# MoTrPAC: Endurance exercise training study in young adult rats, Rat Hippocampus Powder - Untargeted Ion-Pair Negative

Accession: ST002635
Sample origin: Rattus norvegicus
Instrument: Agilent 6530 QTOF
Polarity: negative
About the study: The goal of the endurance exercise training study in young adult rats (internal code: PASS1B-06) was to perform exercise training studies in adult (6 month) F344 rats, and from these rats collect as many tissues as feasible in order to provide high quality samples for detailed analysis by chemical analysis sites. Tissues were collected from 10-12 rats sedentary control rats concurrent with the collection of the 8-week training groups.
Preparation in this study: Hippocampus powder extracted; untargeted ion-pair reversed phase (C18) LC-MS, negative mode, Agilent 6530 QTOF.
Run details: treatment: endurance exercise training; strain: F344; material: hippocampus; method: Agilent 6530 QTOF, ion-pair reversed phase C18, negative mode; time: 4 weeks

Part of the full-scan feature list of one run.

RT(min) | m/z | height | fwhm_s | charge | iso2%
7.68 | 374.992 | 3.5e3 | 9 | - | -
7.68 | 400.079 | 2.4e3 | 5 | - | -
7.68 | 306.008 | 2.2e3 | 5 | - | -
7.68 | 644.100 | 1.9e3 | 5 | - | -
7.68 | 456.995 | 1.8e3 | 11 | - | -
7.69 | 378.099 | 5.6e3 | 8 | 1 | -
7.69 | 116.929 | 4.8e3 | 13 | - | -
7.69 | 325.014 | 2.8e3 | 12 | - | -
7.69 | 622.118 | 2.4e3 | 6 | - | -
7.69 | 569.034 | 1.8e3 | 5 | - | -
7.69 | 214.182 | 1.8e3 | 19 | - | -
7.69 | 482.079 | 1.6e3 | 4 | - | -
7.69 | 476.068 | 1.6e3 | 6 | - | -
7.69 | 463.009 | 1.6e3 | 10 | - | -
7.69 | 299.007 | 1.3e3 | 8 | - | -
7.69 | 608.116 | 1.2e3 | 4 | - | -
7.69 | 372.170 | 1.1e3 | 10 | - | -
7.71 | 503.042 | 4.7e3 | 11 | 1 | -
7.71 | 638.128 | 3.8e3 | 8 | 1 | -
7.71 | 520.996 | 2.2e3 | 9 | - | -
7.71 | 489.040 | 2.1e3 | 7 | - | -
7.71 | 527.008 | 1.8e3 | 11 | - | -
7.71 | 622.998 | 1.7e3 | 15 | - | -
7.71 | 785.053 | 1.7e3 | 10 | - | -
7.71 | 660.110 | 1.7e3 | 7 | - | -
7.71 | 119.948 | 1.2e3 | 7 | - | -
7.71 | 496.193 | 1.2e3 | 9 | - | -
7.71 | 538.995 | 1.2e3 | 13 | - | -
7.73 | 481.059 | 4.0e3 | 12 | - | -
7.73 | 363.008 | 3.5e3 | 8 | - | -
7.73 | 438.993 | 3.1e3 | 7 | - | -
7.73 | 602.999 | 2.0e3 | 5 | - | -
7.73 | 525.021 | 1.5e3 | 17 | - | -
7.73 | 588.088 | 1.4e3 | 6 | - | -
7.73 | 617.017 | 1.1e3 | 7 | - | -
7.73 | 413.010 | 1.1e3 | 7 | - | -
7.74 | 541.034 | 4.2e3 | 7 | - | -
7.74 | 445.010 | 2.1e3 | 11 | - | -
7.74 | 563.015 | 1.5e3 | 8 | - | -
7.74 | 472.984 | 1.5e3 | 6 | - | -
7.74 | 418.093 | 1.4e3 | 7 | - | -
7.74 | 548.980 | 1.4e3 | 12 | - | -
7.74 | 400.964 | 1.3e3 | 6 | - | -
7.74 | 341.023 | 1.1e3 | 9 | - | -
7.76 | 711.032 | 3.1e3 | 7 | - | -
7.76 | 548.097 | 2.7e3 | 7 | - | -
7.76 | 733.014 | 2.3e3 | 7 | - | -
7.76 | 358.946 | 1.5e3 | 10 | - | -
7.76 | 269.917 | 1.1e3 | 12 | - | -
7.78 | 451.003 | 5.8e3 | 8 | - | -
7.78 | 78.960 | 2.3e3 | 8 | - | -
7.78 | 642.980 | 2.2e3 | 7 | - | -
7.78 | 903.011 | 1.8e3 | 6 | - | -
7.78 | 924.992 | 1.7e3 | 7 | - | -
7.78 | 570.078 | 1.5e3 | 6 | - | -
7.78 | 695.023 | 1.4e3 | 9 | - | -
7.78 | 1094.986 | 1.3e3 | 5 | - | -
7.78 | 447.031 | 1.2e3 | 7 | - | -
7.78 | 535.979 | 1.1e3 | 8 | - | -
7.79 | 360.971 | 5.0e3 | 8 | 1 | -
7.79 | 96.970 | 4.3e3 | 9 | - | -
7.79 | 621.000 | 3.9e3 | 8 | 1 | -
7.79 | 530.970 | 2.9e3 | 9 | - | -
7.79 | 552.952 | 2.1e3 | 7 | - | -
7.79 | 391.029 | 1.8e3 | 10 | - | -
7.79 | 276.941 | 1.7e3 | 9 | - | -
7.79 | 583.008 | 1.2e3 | 6 | - | -
7.81 | 338.989 | 5.3e3 | 9 | - | -
7.81 | 722.950 | 1.7e3 | 5 | - | -
7.81 | 508.987 | 1.6e3 | 4 | - | -
7.83 | 812.979 | 2.0e3 | 7 | - | -
7.83 | 865.068 | 1.5e3 | 6 | - | -
7.83 | 989.003 | 1.2e3 | 7 | - | -
7.84 | 268.916 | 4.4e3 | 13 | - | -
7.84 | 775.037 | 3.7e3 | 8 | 1 | -
7.84 | 967.016 | 2.2e3 | 8 | - | -
7.84 | 200.990 | 1.7e3 | 9 | - | -
7.84 | 855.006 | 1.4e3 | 7 | - | -
7.86 | 685.008 | 5.3e3 | 7 | 1 | -
7.86 | 605.040 | 4.3e3 | 8 | 1 | -
7.86 | 983.994 | 3.1e3 | 11 | 1 | -
7.86 | 509.015 | 1.9e3 | 6 | - | -
7.86 | 959.000 | 1.8e3 | 5 | - | -
7.86 | 1143.038 | 1.7e3 | 7 | 1 | -
7.86 | 612.981 | 1.7e3 | 6 | - | -
7.86 | 898.969 | 1.4e3 | 8 | - | -
7.86 | 429.988 | 1.4e3 | 7 | - | -
7.86 | 700.152 | 1.3e3 | 6 | - | -
7.86 | 630.111 | 1.2e3 | 7 | - | -
7.86 | 376.120 | 1.2e3 | 16 | - | -
7.86 | 593.969 | 1.2e3 | 10 | - | -
7.88 | 469.229 | 4.9e3 | 7 | 1 | -
7.88 | 929.075 | 4.5e3 | 7 | 1 | -
7.88 | 511.036 | 4.5e3 | 7 | 1 | -
7.88 | 1163.080 | 4.4e3 | 7 | 1 | 23
7.88 | 422.955 | 4.2e3 | 7 | - | -
7.88 | 1185.059 | 4.1e3 | 6 | 1 | 22
7.88 | 420.998 | 3.6e3 | 7 | 1 | -
7.88 | 1031.026 | 3.6e3 | 7 | - | -
7.88 | 1009.044 | 3.4e3 | 7 | - | -
7.88 | 545.067 | 3.2e3 | 5 | - | -
7.88 | 951.057 | 3.2e3 | 7 | 1 | -
7.88 | 706.989 | 3.1e3 | 8 | - | -
7.88 | 1053.006 | 2.4e3 | 6 | - | -
7.88 | 691.028 | 2.4e3 | 6 | - | -
7.88 | 876.988 | 2.3e3 | 6 | - | -
7.88 | 1121.054 | 2.3e3 | 7 | 1 | -
7.88 | 536.991 | 2.1e3 | 7 | - | -
7.88 | 503.000 | 2.0e3 | 7 | - | -
7.88 | 1099.070 | 1.9e3 | 6 | - | -
7.88 | 745.029 | 1.3e3 | 5 | - | -
7.88 | 1033.026 | 1.1e3 | 10 | - | -
7.89 | 599.986 | 2.5e3 | 7 | 1 | -
7.89 | 427.014 | 2.3e3 | 7 | - | -
7.89 | 449.058 | 2.2e3 | 7 | - | -
7.89 | 423.967 | 1.8e3 | 8 | - | -
7.89 | 767.021 | 1.8e3 | 5 | - | -
7.89 | 946.010 | 1.7e3 | 6 | - | -
7.89 | 438.972 | 1.5e3 | 5 | - | -
7.89 | 524.980 | 1.3e3 | 7 | - | -
7.89 | 690.017 | 1.3e3 | 6 | - | -
7.89 | 553.050 | 1.2e3 | 7 | - | -
7.89 | 471.038 | 1.1e3 | 6 | - | -
7.89 | 1091.051 | 1.1e3 | 5 | - | -
7.91 | 754.024 | 3.1e3 | 6 | - | -
7.91 | 789.004 | 1.4e3 | 5 | - | -
7.91 | 748.007 | 1.4e3 | 5 | - | -
7.91 | 1049.025 | 1.1e3 | 6 | - | -
7.96 | 1054.003 | 1.4e3 | 11 | - | -
7.98 | 693.009 | 4.1e3 | 4 | - | -
7.98 | 1032.030 | 2.6e3 | 4 | - | -
7.98 | 983.927 | 2.2e3 | 7 | - | -
7.98 | 96.964 | 1.8e3 | 4 | - | -
7.98 | 1010.050 | 1.5e3 | 10 | - | -
7.98 | 877.998 | 1.5e3 | 10 | - | -
7.98 | 1019.047 | 1.4e3 | 5 | - | -
7.98 | 1041.032 | 1.3e3 | 4 | - | -
7.98 | 792.994 | 1.3e3 | 4 | - | -
7.99 | 708.020 | 4.8e3 | 5 | 1 | -
7.99 | 1034.060 | 4.6e3 | 4 | - | -
7.99 | 622.038 | 3.7e3 | 5 | 1 | -
7.99 | 1071.050 | 3.5e3 | 5 | 1 | -
7.99 | 717.020 | 3.4e3 | 5 | - | -
7.99 | 1056.042 | 3.3e3 | 5 | 1 | -
7.99 | 1093.036 | 2.8e3 | 4 | - | -
7.99 | 61.985 | 2.8e3 | 5 | - | -
7.99 | 706.061 | 2.4e3 | 5 | - | -
7.99 | 1078.024 | 2.4e3 | 5 | 1 | -
7.99 | 268.897 | 2.3e3 | 5 | - | -
7.99 | 1065.041 | 2.0e3 | 4 | - | -
7.99 | 902.007 | 1.8e3 | 5 | - | -
7.99 | 1087.023 | 1.6e3 | 4 | - | -
7.99 | 553.995 | 1.2e3 | 5 | - | -
7.99 | 880.031 | 1.2e3 | 4 | - | -
7.99 | 338.966 | 1.2e3 | 5 | - | -
7.99 | 130.935 | 1.1e3 | 5 | - | -
8.01 | 1049.071 | 5.0e3 | 5 | 1 | 12
8.01 | 429.205 | 4.1e3 | 5 | - | -
8.01 | 382.048 | 4.0e3 | 5 | 1 | -
8.01 | 817.000 | 3.2e3 | 5 | - | -
8.01 | 607.028 | 3.0e3 | 5 | - | -
8.01 | 754.011 | 2.6e3 | 4 | - | -
8.01 | 461.944 | 2.5e3 | 4 | - | -
8.01 | 895.043 | 2.3e3 | 4 | - | -
8.01 | 917.021 | 2.1e3 | 5 | - | -
8.01 | 1043.061 | 1.8e3 | 4 | - | -
8.01 | 939.006 | 1.8e3 | 4 | - | -
8.01 | 1124.014 | 1.5e3 | 4 | - | -
8.01 | 1115.078 | 1.2e3 | 7 | - | -
8.01 | 1130.092 | 1.2e3 | 5 | - | -
8.01 | 770.020 | 1.1e3 | 7 | - | -
8.03 | 730.070 | 5.3e3 | 4 | - | -
8.03 | 1102.032 | 4.6e3 | 5 | - | -
8.03 | 1090.094 | 4.3e3 | 4 | - | -
8.03 | 1097.066 | 3.4e3 | 4 | - | -
8.03 | 59.011 | 2.8e3 | 5 | - | -
8.03 | 1060.078 | 2.3e3 | 4 | 1 | -
8.03 | 749.042 | 1.8e3 | 7 | - | -
8.03 | 810.984 | 1.6e3 | 4 | - | -
8.08 | 1133.130 | 5.6e3 | 5 | 1 | 10
8.08 | 817.058 | 4.3e3 | 6 | 1 | -
8.08 | 769.073 | 4.1e3 | 7 | - | -
8.08 | 1139.103 | 3.5e3 | 4 | - | -
8.08 | 622.081 | 2.8e3 | 5 | - | -
8.08 | 867.047 | 2.0e3 | 6 | - | -
8.08 | 1154.115 | 1.9e3 | 8 | - | -
8.08 | 1119.124 | 1.7e3 | 5 | - | -
8.08 | 1124.088 | 1.6e3 | 4 | - | -
8.08 | 1102.643 | 1.5e3 | 7 | - | -
8.08 | 811.040 | 1.5e3 | 6 | - | -
8.08 | 1108.188 | 1.4e3 | 6 | - | -
8.08 | 1076.160 | 1.3e3 | 7 | - | -
8.08 | 364.057 | 1.2e3 | 5 | - | -
8.08 | 448.032 | 1.1e3 | 6 | - | -
8.08 | 1060.153 | 1.1e3 | 6 | - | -
8.09 | 466.036 | 1.9e3 | 6 | - | -
8.09 | 826.050 | 1.8e3 | 6 | - | -
8.09 | 1148.104 | 1.3e3 | 5 | - | -
8.11 | 848.037 | 1.6e3 | 8 | - | -
8.11 | 785.042 | 1.2e3 | 7 | - | -
8.11 | 916.278 | 1.1e3 | 5 | - | -
8.13 | 469.018 | 1.4e3 | 10 | - | -
8.13 | 791.055 | 1.1e3 | 6 | - | -
8.14 | 532.005 | 1.2e3 | 7 | - | -
8.18 | 1033.986 | 4.8e3 | 8 | - | -
8.18 | 957.974 | 3.5e3 | 4 | - | -
8.18 | 1062.019 | 2.7e3 | 7 | - | -
8.18 | 996.010 | 1.3e3 | 7 | - | -
8.18 | 143.991 | 1.1e3 | 21 | - | -
8.19 | 593.278 | 1.4e3 | 9 | - | -
8.19 | 422.997 | 1.3e3 | 7 | - | -
8.19 | 381.009 | 1.2e3 | 22 | - | -
8.23 | 463.010 | 1.7e3 | 20 | - | -
8.24 | 505.000 | 1.4e3 | 18 | - | -
8.31 | 134.047 | 1.5e3 | 6 | - | -
8.31 | 557.283 | 1.3e3 | 10 | - | -
8.31 | 587.005 | 1.2e3 | 18 | - | -
8.31 | 489.211 | 1.1e3 | 8 | - | -
8.38 | 434.071 | 1.3e3 | 7 | - | -
8.39 | 130.944 | 2.3e3 | 11 | - | -
8.39 | 161.913 | 1.6e3 | 16 | - | -
8.43 | 116.929 | 1.1e3 | 11 | - | -
8.46 | 622.294 | 1.3e3 | 10 | - | -
8.48 | 1169.122 | 5.7e3 | 3 | - | -
8.48 | 819.085 | 2.5e3 | 4 | - | -
8.48 | 1011.309 | 1.8e3 | 4 | - | -
8.48 | 710.121 | 1.6e3 | 12 | - | -
8.49 | 1079.136 | 4.1e3 | 13 | - | -
8.49 | 896.615 | 3.1e3 | 10 | - | -
8.49 | 461.997 | 2.0e3 | 13 | - | -
8.49 | 670.092 | 2.0e3 | 12 | - | -
8.49 | 1082.138 | 1.5e3 | 11 | - | -
8.49 | 576.074 | 1.5e3 | 12 | - | -
8.49 | 907.607 | 1.5e3 | 10 | - | -
8.49 | 62.495 | 1.3e3 | 6 | - | -
8.49 | 884.284 | 1.3e3 | 14 | - | -
8.49 | 795.065 | 1.2e3 | 16 | - | -
8.49 | 815.025 | 1.2e3 | 15 | - | -
8.51 | 1070.149 | 3.9e3 | 10 | - | -
8.51 | 1056.184 | 3.7e3 | 13 | 1 | -
8.51 | 1059.658 | 2.9e3 | 9 | - | -
8.51 | 63.455 | 2.8e3 | 9 | - | -
8.51 | 100.676 | 1.7e3 | 7 | - | -
8.51 | 81.872 | 1.7e3 | 9 | - | -
8.51 | 63.616 | 1.6e3 | 9 | - | -
8.51 | 60.905 | 1.5e3 | 7 | - | -
8.51 | 83.186 | 1.4e3 | 6 | - | -
8.51 | 103.610 | 1.4e3 | 6 | - | -
8.51 | 81.934 | 1.3e3 | 6 | - | -
8.51 | 505.048 | 1.3e3 | 12 | - | -
8.51 | 1099.100 | 1.3e3 | 11 | - | -
8.51 | 63.135 | 1.2e3 | 8 | - | -
8.51 | 953.149 | 1.2e3 | 13 | - | -
8.53 | 59.907 | 4.2e3 | 7 | - | -
8.53 | 60.067 | 3.0e3 | 4 | - | -
8.53 | 80.506 | 2.9e3 | 7 | - | -
8.53 | 61.169 | 2.9e3 | 7 | - | -
8.53 | 80.566 | 2.7e3 | 6 | - | -
8.53 | 89.791 | 2.5e3 | 4 | - | -
8.53 | 100.809 | 2.4e3 | 5 | - | -
8.53 | 61.776 | 2.4e3 | 7 | - | -
8.53 | 89.744 | 2.3e3 | 5 | - | -
8.53 | 80.447 | 2.1e3 | 5 | - | -
8.53 | 61.855 | 1.8e3 | 7 | - | -
8.53 | 96.970 | 1.6e3 | 9 | - | -
8.53 | 60.825 | 1.5e3 | 5 | - | -
8.53 | 718.106 | 1.5e3 | 12 | - | -
8.53 | 126.580 | 1.3e3 | 5 | - | -
8.53 | 100.940 | 1.3e3 | 6 | - | -
8.53 | 127.431 | 1.3e3 | 4 | - | -
8.53 | 81.992 | 1.2e3 | 6 | - | -
8.53 | 430.064 | 1.2e3 | 11 | - | -
8.53 | 125.303 | 1.2e3 | 4 | - | -
8.53 | 145.647 | 1.2e3 | 5 | - | -
8.53 | 61.738 | 1.2e3 | 6 | - | -
8.53 | 89.933 | 1.1e3 | 6 | - | -
8.54 | 60.010 | 5.4e3 | 6 | - | -
8.54 | 59.881 | 4.2e3 | 6 | - | -
8.54 | 60.117 | 4.2e3 | 6 | - | -
8.54 | 587.147 | 4.0e3 | 8 | 1 | -
8.54 | 59.803 | 3.8e3 | 6 | - | -
8.54 | 59.854 | 3.6e3 | 6 | - | -
8.54 | 60.039 | 3.5e3 | 6 | - | -
8.54 | 61.115 | 3.5e3 | 7 | - | -
8.54 | 79.268 | 3.4e3 | 5 | - | -
8.54 | 124.245 | 3.3e3 | 6 | - | -
8.54 | 61.698 | 3.0e3 | 7 | - | -
8.54 | 79.210 | 3.0e3 | 6 | - | -
8.54 | 78.961 | 2.7e3 | 10 | - | -
8.54 | 89.837 | 2.3e3 | 6 | - | -
8.54 | 79.151 | 2.3e3 | 7 | - | -
8.54 | 124.457 | 2.2e3 | 4 | - | -
8.54 | 102.107 | 2.2e3 | 6 | - | -
8.54 | 102.172 | 2.1e3 | 6 | - | -
8.54 | 61.010 | 2.1e3 | 7 | - | -
8.54 | 79.386 | 1.8e3 | 5 | - | -
8.54 | 89.651 | 1.8e3 | 6 | - | -
8.54 | 443.986 | 1.8e3 | 9 | - | -
8.54 | 125.728 | 1.7e3 | 6 | - | -
8.54 | 80.685 | 1.7e3 | 6 | - | -
8.54 | 61.275 | 1.5e3 | 6 | - | -
8.54 | 102.045 | 1.5e3 | 7 | - | -
8.54 | 74.275 | 1.5e3 | 4 | - | -
8.54 | 90.768 | 1.5e3 | 6 | - | -
8.54 | 75.138 | 1.4e3 | 5 | - | -
8.54 | 107.577 | 1.3e3 | 6 | - | -
8.54 | 107.679 | 1.1e3 | 4 | - | -
8.56 | 504.045 | 4.6e3 | 12 | - | -
8.56 | 1059.156 | 4.5e3 | 9 | 1 | -
8.56 | 61.063 | 4.1e3 | 7 | - | -
8.56 | 368.038 | 3.8e3 | 12 | - | -
8.56 | 79.327 | 3.1e3 | 7 | - | -
8.56 | 100.745 | 2.7e3 | 5 | - | -
8.56 | 80.625 | 2.7e3 | 7 | - | -
8.56 | 61.617 | 2.7e3 | 7 | - | -
8.56 | 61.222 | 2.3e3 | 7 | - | -
8.56 | 102.238 | 2.1e3 | 6 | - | -
8.56 | 707.137 | 1.8e3 | 9 | - | -
8.56 | 90.815 | 1.7e3 | 4 | - | -
8.56 | 125.799 | 1.6e3 | 6 | - | -
8.56 | 75.265 | 1.6e3 | 6 | - | -
8.56 | 60.747 | 1.5e3 | 5 | - | -
8.56 | 107.631 | 1.2e3 | 6 | - | -
8.56 | 75.092 | 1.2e3 | 5 | - | -
8.56 | 103.743 | 1.2e3 | 5 | - | -
8.58 | 888.632 | 4.9e3 | 9 | 2 | -
8.58 | 885.625 | 2.6e3 | 9 | 2 | -
8.58 | 62.227 | 2.5e3 | 7 | - | -
8.58 | 900.124 | 2.4e3 | 5 | - | -
8.58 | 91.796 | 2.2e3 | 7 | - | -
8.58 | 797.103 | 2.1e3 | 14 | - | -
8.58 | 63.294 | 2.1e3 | 8 | - | -
8.58 | 62.334 | 2.1e3 | 7 | - | -
8.58 | 62.281 | 2.1e3 | 8 | - | -
8.58 | 61.538 | 1.8e3 | 8 | - | -
8.58 | 91.701 | 1.7e3 | 7 | - | -
8.58 | 63.535 | 1.5e3 | 7 | - | -
8.58 | 102.305 | 1.5e3 | 5 | - | -
8.58 | 81.753 | 1.4e3 | 7 | - | -
8.58 | 83.127 | 1.4e3 | 7 | - | -
8.58 | 472.084 | 1.4e3 | 11 | - | -
8.58 | 62.654 | 1.4e3 | 7 | - | -
8.58 | 93.862 | 1.3e3 | 6 | - | -
8.58 | 53.002 | 1.3e3 | 9 | - | -
8.58 | 56.245 | 1.3e3 | 9 | - | -
8.58 | 65.396 | 1.2e3 | 8 | - | -
8.58 | 361.074 | 1.2e3 | 6 | - | -
8.59 | 899.624 | 4.9e3 | 6 | 1 | -
8.59 | 813.073 | 4.8e3 | 14 | 1 | -
8.59 | 1096.101 | 4.1e3 | 10 | 1 | 63
8.59 | 1081.139 | 4.0e3 | 7 | 2 | -
8.59 | 1160.138 | 3.9e3 | 11 | 1 | -
8.59 | 1070.648 | 3.8e3 | 5 | - | -
8.59 | 749.038 | 2.0e3 | 11 | - | -
8.59 | 63.373 | 1.9e3 | 6 | - | -
8.59 | 897.117 | 1.9e3 | 11 | - | -
8.59 | 1071.152 | 1.9e3 | 10 | - | -
8.59 | 793.043 | 1.8e3 | 12 | - | -
8.59 | 1080.136 | 1.8e3 | 11 | - | -
8.59 | 64.584 | 1.8e3 | 7 | - | -
8.59 | 607.089 | 1.6e3 | 15 | - | -
8.59 | 128.929 | 1.4e3 | 8 | - | -
8.59 | 65.233 | 1.4e3 | 9 | - | -
8.59 | 809.061 | 1.4e3 | 10 | - | -
8.59 | 93.959 | 1.4e3 | 7 | - | -
8.59 | 64.746 | 1.3e3 | 8 | - | -
8.59 | 211.001 | 1.2e3 | 12 | - | -
8.59 | 66.540 | 1.2e3 | 7 | - | -
8.61 | 709.115 | 4.5e3 | 7 | - | -
8.61 | 1084.647 | 3.6e3 | 6 | - | -
8.61 | 526.027 | 3.4e3 | 9 | - | -
8.61 | 1182.121 | 2.7e3 | 9 | 1 | -
8.61 | 942.112 | 2.1e3 | 5 | - | -
8.61 | 608.031 | 1.9e3 | 19 | 1 | -
8.61 | 653.141 | 1.3e3 | 10 | - | -
8.63 | 513.037 | 4.2e3 | 10 | 1 | -
8.63 | 1163.103 | 3.6e3 | 6 | 1 | -
8.63 | 1100.116 | 3.5e3 | 8 | 1 | -
8.63 | 516.012 | 3.4e3 | 12 | - | -
8.63 | 794.060 | 3.3e3 | 14 | - | -
8.63 | 1118.082 | 2.4e3 | 7 | - | -
8.63 | 507.021 | 1.9e3 | 14 | - | -
8.63 | 529.002 | 1.8e3 | 13 | - | -
8.64 | 606.085 | 4.4e3 | 14 | - | -
8.64 | 532.044 | 4.1e3 | 9 | 1 | -
8.64 | 1106.128 | 3.3e3 | 9 | 1 | -
8.64 | 885.057 | 3.2e3 | 10 | 1 | -
8.64 | 568.045 | 2.3e3 | 5 | - | -
8.64 | 731.090 | 2.2e3 | 6 | - | -
8.64 | 915.109 | 2.2e3 | 6 | - | -
8.64 | 1011.311 | 2.1e3 | 9 | 1 | -
8.64 | 835.058 | 1.9e3 | 16 | - | -
8.64 | 453.017 | 1.8e3 | 8 | - | -
8.64 | 1185.090 | 1.6e3 | 6 | - | -
8.64 | 586.049 | 1.6e3 | 13 | - | -
8.64 | 614.048 | 1.5e3 | 9 | - | -
8.64 | 466.012 | 1.4e3 | 13 | - | -
8.64 | 537.991 | 1.3e3 | 9 | - | -
8.64 | 984.997 | 1.1e3 | 14 | - | -
8.64 | 546.975 | 1.1e3 | 7 | - | -
